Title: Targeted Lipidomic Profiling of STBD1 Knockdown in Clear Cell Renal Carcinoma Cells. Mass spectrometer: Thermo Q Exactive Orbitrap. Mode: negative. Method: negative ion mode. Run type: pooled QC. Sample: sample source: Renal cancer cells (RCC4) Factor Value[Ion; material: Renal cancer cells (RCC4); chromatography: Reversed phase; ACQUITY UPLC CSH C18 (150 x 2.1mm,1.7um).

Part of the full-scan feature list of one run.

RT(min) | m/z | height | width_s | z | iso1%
3.39 | 277.123 | 1.6e4 | 8 | - | -
3.41 | 367.159 | 3.0e4 | 9 | - | -
3.41 | 405.174 | 2.2e4 | 10 | - | -
3.46 | 481.333 | 2.3e4 | 9 | 1 | 46
3.49 | 601.280 | 3.0e4 | 9 | 1 | 28
3.51 | 533.293 | 9.5e4 | 9 | 1 | 33
3.51 | 550.283 | 4.1e4 | 9 | 1 | 35
3.51 | 669.267 | 1.8e4 | 10 | - | -
3.57 | 521.328 | 1.8e4 | 11 | - | -
3.59 | 499.365 | 2.1e4 | 22 | 1 | 49
3.68 | 299.260 | 8.5e4 | 13 | 1 | 23
3.68 | 403.265 | 5.1e4 | 8 | 1 | 37
3.68 | 395.244 | 2.0e4 | 10 | - | -
3.68 | 356.263 | 1.7e4 | 11 | - | -
3.71 | 327.255 | 1.5e4 | 12 | - | -
3.72 | 744.049 | 1.9e4 | 9 | 1 | 74
3.76 | 734.020 | 1.7e4 | 9 | 1 | 59
3.79 | 441.204 | 6.1e4 | 9 | 1 | 28
3.79 | 447.333 | 2.7e4 | 14 | 1 | 30
3.81 | 551.381 | 2.7e4 | 10 | - | -
3.83 | 437.304 | 2.8e4 | 11 | - | -
3.88 | 206.972 | 6.0e4 | 12 | - | -
3.88 | 436.878 | 4.0e4 | 23 | - | -
3.88 | 511.853 | 3.8e4 | 13 | - | -
3.88 | 367.265 | 3.2e4 | 11 | - | -
3.88 | 712.839 | 2.9e4 | 19 | - | -
3.88 | 388.859 | 2.6e4 | 22 | - | -
3.88 | 492.898 | 2.5e4 | 11 | - | -
3.88 | 359.872 | 2.4e4 | 8 | - | -
3.88 | 322.905 | 2.4e4 | 14 | - | -
3.88 | 207.931 | 2.4e4 | 13 | - | -
3.88 | 430.928 | 2.2e4 | 29 | - | -
3.88 | 485.349 | 2.0e4 | 15 | - | -
3.88 | 520.837 | 2.0e4 | 23 | - | -
3.88 | 239.129 | 2.0e4 | 11 | - | -
3.88 | 424.911 | 1.9e4 | 14 | - | -
3.88 | 508.342 | 1.9e4 | 8 | - | -
3.88 | 312.885 | 1.8e4 | 5 | - | -
3.88 | 370.887 | 1.8e4 | 25 | - | -
3.88 | 610.831 | 1.7e4 | 14 | - | -
3.91 | 242.943 | 1.5e5 | 11 | - | -
3.91 | 310.931 | 1.4e5 | 13 | - | -
3.91 | 396.891 | 1.3e5 | 13 | - | -
3.91 | 588.898 | 1.1e5 | 21 | 1 | 12
3.91 | 430.114 | 1.1e5 | 8 | - | -
3.91 | 432.114 | 9.6e4 | 8 | - | -
3.91 | 427.115 | 9.5e4 | 8 | - | -
3.91 | 265.148 | 8.6e4 | 13 | - | -
3.91 | 431.112 | 8.6e4 | 8 | - | -
3.91 | 390.127 | 7.9e4 | 11 | 1 | 30
3.91 | 354.151 | 7.7e4 | 10 | - | -
3.91 | 508.877 | 7.6e4 | 11 | - | -
3.91 | 325.218 | 7.4e4 | 27 | 1 | 27
3.91 | 464.879 | 7.1e4 | 11 | - | -
3.91 | 429.113 | 6.7e4 | 8 | - | -
3.91 | 576.864 | 6.3e4 | 13 | - | -
3.91 | 532.867 | 6.1e4 | 10 | - | -
3.91 | 440.889 | 5.9e4 | 22 | 3 | 43
3.91 | 456.219 | 5.7e4 | 8 | - | -
3.91 | 457.227 | 5.4e4 | 10 | - | -
3.91 | 398.887 | 5.2e4 | 13 | - | -
3.91 | 656.886 | 5.2e4 | 21 | - | -
3.91 | 365.888 | 4.7e4 | 13 | - | -
3.91 | 507.876 | 4.7e4 | 10 | - | -
3.91 | 294.953 | 4.7e4 | 10 | - | -
3.91 | 718.856 | 4.6e4 | 13 | - | -
3.91 | 502.224 | 4.5e4 | 8 | - | -
3.91 | 423.146 | 4.1e4 | 6 | - | -
3.91 | 498.139 | 4.0e4 | 6 | - | -
3.91 | 598.855 | 3.7e4 | 13 | - | -
3.91 | 433.874 | 3.6e4 | 11 | - | -
3.91 | 608.397 | 3.4e4 | 6 | - | -
3.91 | 644.852 | 3.3e4 | 25 | - | -
3.91 | 393.894 | 3.1e4 | 8 | - | -
3.91 | 520.859 | 3.1e4 | 6 | - | -
3.91 | 386.862 | 3.1e4 | 28 | - | -
3.91 | 390.874 | 3.0e4 | 10 | - | -
3.91 | 492.195 | 2.9e4 | 21 | - | -
3.91 | 322.887 | 2.9e4 | 13 | 3 | 75
3.91 | 443.866 | 2.9e4 | 24 | - | -
3.91 | 384.863 | 2.9e4 | 10 | - | -
3.91 | 724.873 | 2.9e4 | 11 | - | -
3.91 | 338.198 | 2.9e4 | 13 | - | -
3.91 | 563.833 | 2.8e4 | 13 | - | -
3.91 | 381.280 | 2.7e4 | 11 | - | -
3.91 | 330.899 | 2.7e4 | 13 | - | -
3.91 | 361.163 | 2.6e4 | 11 | - | -
3.91 | 473.307 | 2.5e4 | 10 | - | -
3.91 | 418.071 | 2.5e4 | 9 | - | -
3.91 | 575.864 | 2.4e4 | 11 | - | -
3.91 | 325.863 | 2.4e4 | 17 | - | -
3.91 | 668.842 | 2.4e4 | 22 | - | -
3.91 | 207.836 | 2.4e4 | 6 | - | -
3.91 | 335.892 | 2.3e4 | 18 | - | -
3.91 | 786.842 | 2.2e4 | 26 | - | -
3.91 | 226.966 | 2.2e4 | 11 | - | -
3.91 | 402.885 | 2.1e4 | 21 | - | -
3.91 | 604.872 | 2.1e4 | 13 | - | -
3.91 | 662.825 | 2.0e4 | 23 | - | -
3.91 | 260.916 | 2.0e4 | 11 | - | -
